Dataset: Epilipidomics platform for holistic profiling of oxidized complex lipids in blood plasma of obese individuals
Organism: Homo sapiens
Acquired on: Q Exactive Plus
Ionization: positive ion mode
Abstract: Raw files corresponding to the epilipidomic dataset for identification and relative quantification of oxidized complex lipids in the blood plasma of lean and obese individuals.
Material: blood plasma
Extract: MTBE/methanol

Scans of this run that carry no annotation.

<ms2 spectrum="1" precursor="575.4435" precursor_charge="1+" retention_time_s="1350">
<mz>67.0549 69.0709 81.0705 83.0861 89.0334 93.0701 95.0863 104.8576 104.9264 117.1030 355.0365</mz>
<intensity>738 732 772 1000 625 601 793 573 665 578 830</intensity>
</ms2>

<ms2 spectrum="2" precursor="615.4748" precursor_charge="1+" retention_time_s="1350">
<mz>89.0602 188.9687 247.8575 277.7932 280.2829 292.0717 467.8040 552.1507</mz>
<intensity>1000 680 612 663 583 763 726 725</intensity>
</ms2>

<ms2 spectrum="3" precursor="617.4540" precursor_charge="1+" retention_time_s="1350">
<mz>69.0708 81.0704 86.0970 95.0858 142.9539 182.8499 185.0873 259.1298 318.9181</mz>
<intensity>635 1000 667 571 476 488 504 506 519</intensity>
</ms2>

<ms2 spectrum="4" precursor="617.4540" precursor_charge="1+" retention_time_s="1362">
<mz>67.0549 81.0705 86.0970 95.0865 109.1007 207.8154 250.2527 251.2546 340.7495 378.0578 449.3869</mz>
<intensity>321 326 477 383 264 252 1000 598 325 285 273</intensity>
</ms2>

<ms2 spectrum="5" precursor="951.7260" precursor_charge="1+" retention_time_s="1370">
<mz>67.0550 69.0706 71.0862 79.0548 81.0704 83.0860 91.0548 93.0707 95.0858 97.1017 105.0699 107.1269 109.1013 121.1012 135.1173 151.1603 375.2140 584.7057 671.4487 863.6323 899.3907 951.7136</mz>
<intensity>949 639 405 444 1000 639 454 410 942 379 410 277 657 469 306 254 393 321 308 308 353 525</intensity>
</ms2>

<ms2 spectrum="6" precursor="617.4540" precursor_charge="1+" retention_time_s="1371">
<mz>67.0736 69.0706 71.0861 82.0658 83.0862 86.0972 229.1934 250.2513 265.3019 369.8402 613.6652</mz>
<intensity>475 722 485 599 603 1000 519 848 466 497 566</intensity>
</ms2>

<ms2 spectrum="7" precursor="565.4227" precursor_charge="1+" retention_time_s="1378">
<mz>55.0551 57.0708 69.0706 71.0861 81.0705 95.0860 272.9332 282.2793</mz>
<intensity>595 603 700 465 1000 944 445 693</intensity>
</ms2>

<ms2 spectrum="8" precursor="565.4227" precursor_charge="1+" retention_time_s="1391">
<mz>57.0707 71.0862 81.0707 83.9762 95.0860 282.2790 310.3110</mz>
<intensity>1000 480 757 393 484 668 642</intensity>
</ms2>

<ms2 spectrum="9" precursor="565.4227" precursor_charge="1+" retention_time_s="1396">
<mz>57.0707 67.0550 71.0862 81.0705 84.1114 95.0859 137.0614 282.2776 306.3132 310.3100 318.0555 550.6081</mz>
<intensity>632 411 703 629 348 1000 430 635 453 949 365 380</intensity>
</ms2>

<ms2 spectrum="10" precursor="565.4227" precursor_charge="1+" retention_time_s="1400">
<mz>57.0707 69.0704 71.0862 81.0705 95.0861 214.0586 255.2028 282.2776 310.3100 380.9001</mz>
<intensity>416 340 594 525 887 357 358 1000 889 411</intensity>
</ms2>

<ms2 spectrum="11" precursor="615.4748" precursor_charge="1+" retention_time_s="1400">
<mz>57.0707 67.0551 69.0706 71.0863 81.0708 83.0860 89.0603 95.0861 107.0865 109.1015 228.8154 247.1301 517.3964</mz>
<intensity>854 404 366 638 571 434 1000 694 346 401 312 447 367</intensity>
</ms2>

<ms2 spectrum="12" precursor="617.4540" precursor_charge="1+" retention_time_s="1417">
<mz>58.3946 60.2972 65.4663 69.6707 71.2870 81.5388 86.0970 97.2539 97.7074 291.9038 556.4615</mz>
<intensity>56 47 55 55 1000 57 124 50 221 50 54</intensity>
</ms2>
